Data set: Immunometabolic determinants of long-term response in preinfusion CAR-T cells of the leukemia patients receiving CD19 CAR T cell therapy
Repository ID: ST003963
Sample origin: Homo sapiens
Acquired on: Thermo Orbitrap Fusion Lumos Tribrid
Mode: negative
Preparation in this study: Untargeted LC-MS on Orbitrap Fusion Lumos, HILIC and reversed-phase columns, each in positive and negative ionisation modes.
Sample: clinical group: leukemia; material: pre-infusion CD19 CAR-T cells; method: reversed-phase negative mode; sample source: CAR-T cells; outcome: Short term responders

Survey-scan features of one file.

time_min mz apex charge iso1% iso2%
0.66 311.8521 6.8e4 - - -
0.66 116.9329 4.9e4 - - -
0.66 202.1124 4.5e4 - - -
0.68 116.9329 5.6e4 - - -
0.69 329.8386 5.6e4 - - -
0.69 446.7660 5.4e4 1 22 -
0.70 114.9342 2.6e5 - - -
0.70 123.9466 2.0e5 - - -
0.70 378.7786 1.7e5 - - -
0.70 205.8390 1.6e5 - - -
0.70 207.8364 1.6e5 - - -
0.70 216.8537 1.4e5 - - -
0.70 197.8087 6.2e4 - - -
0.70 356.8307 5.5e4 - - -
0.70 231.8948 5.2e4 - - -
0.70 209.8333 5.0e4 - - -
0.70 251.8222 4.7e4 - - -
0.70 195.8115 4.7e4 - - -
0.70 174.8640 4.5e4 - - -
0.71 126.9052 2.3e5 - - -
0.71 173.8715 4.7e4 - - -
0.72 158.9786 9.3e4 - - -
0.72 262.8512 6.0e4 - - -
0.73 171.9107 8.1e4 - - -
0.73 119.9076 8.0e4 - - -
0.73 201.6825 7.4e4 - - -
0.73 202.4721 6.4e4 - - -
0.75 145.9240 4.5e4 - - -
0.75 130.9367 4.4e4 - - -
0.76 134.8948 1.5e5 - - -
0.76 421.8373 9.6e4 - - -
0.76 163.8977 8.6e4 - - -
0.76 423.8368 6.9e4 1 28 -
0.76 482.8117 6.2e4 - - -
0.76 174.9265 4.9e4 - - -
0.76 265.8774 4.8e4 - - -
0.78 246.9597 6.0e4 - - -
0.78 116.9335 4.6e4 - - -
0.79 466.8340 1.7e5 1 27 -
0.79 148.9500 1.1e5 1 13 48
0.79 128.9681 5.0e4 - - -
0.79 389.8867 2.6e5 1 32 29
0.79 156.9632 1.5e5 - - -
0.79 290.9487 1.4e5 - - -
0.79 320.8879 1.0e5 - - -
0.79 434.8667 8.9e4 1 25 52
0.79 503.8669 7.4e4 1 41 52
0.79 519.8444 7.0e4 - - -
0.79 375.8314 5.9e4 - - -
0.79 291.8837 5.1e4 - - -
0.79 200.9545 4.6e4 - - -
0.80 230.9090 2.7e5 1 23 -
0.80 402.9167 2.5e5 1 28 30
0.80 386.9395 2.4e5 - - -
0.80 418.8907 1.4e5 1 36 67
0.80 405.8641 1.4e5 1 18 16
0.80 289.9492 1.3e5 - - -
0.80 388.9374 1.1e5 1 29 -
0.80 387.9407 1.1e5 - - -
0.80 246.8865 1.0e5 - - -
0.80 308.9054 7.5e4 - - -
0.80 298.8840 7.1e4 - - -
0.80 347.8366 6.3e4 - - -
0.80 516.8972 6.2e4 1 45 -
0.80 262.9302 5.8e4 - - -
0.80 273.9110 5.3e4 - - -
0.80 535.8190 5.1e4 1 43 66
0.80 231.9165 4.6e4 - - -
0.81 206.9720 2.9e5 - - -
0.81 178.9781 2.8e5 - - -
0.81 146.9614 1.5e5 - - -
0.81 102.9888 8.9e4 - - -
0.81 184.9036 8.4e4 - - -
0.81 175.9688 7.5e4 - - -
0.82 132.9236 2.5e5 - - -
0.82 100.9337 2.5e5 - - -
0.82 343.8938 1.8e5 - - -
0.82 457.8743 1.2e5 1 30 27
0.82 340.9465 1.1e5 - - -
0.82 356.9242 9.9e4 - - -
0.82 470.9045 8.5e4 - - -
0.82 303.9130 7.3e4 - - -
0.82 473.8514 6.6e4 - - -
0.82 489.8245 5.4e4 - - -
0.82 147.9471 5.3e4 - - -
0.82 372.8970 5.2e4 - - -
0.83 408.9342 2.6e5 - - -
0.83 420.8415 1.2e5 - - -
0.83 440.8865 1.1e5 - - -
0.83 329.8386 5.9e4 - - -
0.83 252.8908 5.7e4 - - -
0.83 298.8964 5.1e4 - - -
0.84 242.9436 2.5e5 - - -
0.84 310.9315 1.9e5 - - -
0.84 312.9430 1.5e5 - - -
0.84 258.9161 1.2e5 - - -
0.84 110.9701 1.1e5 - - -
0.84 479.8687 9.7e4 - - -
0.84 328.9045 8.7e4 - - -
0.85 446.9052 3.4e5 - - -
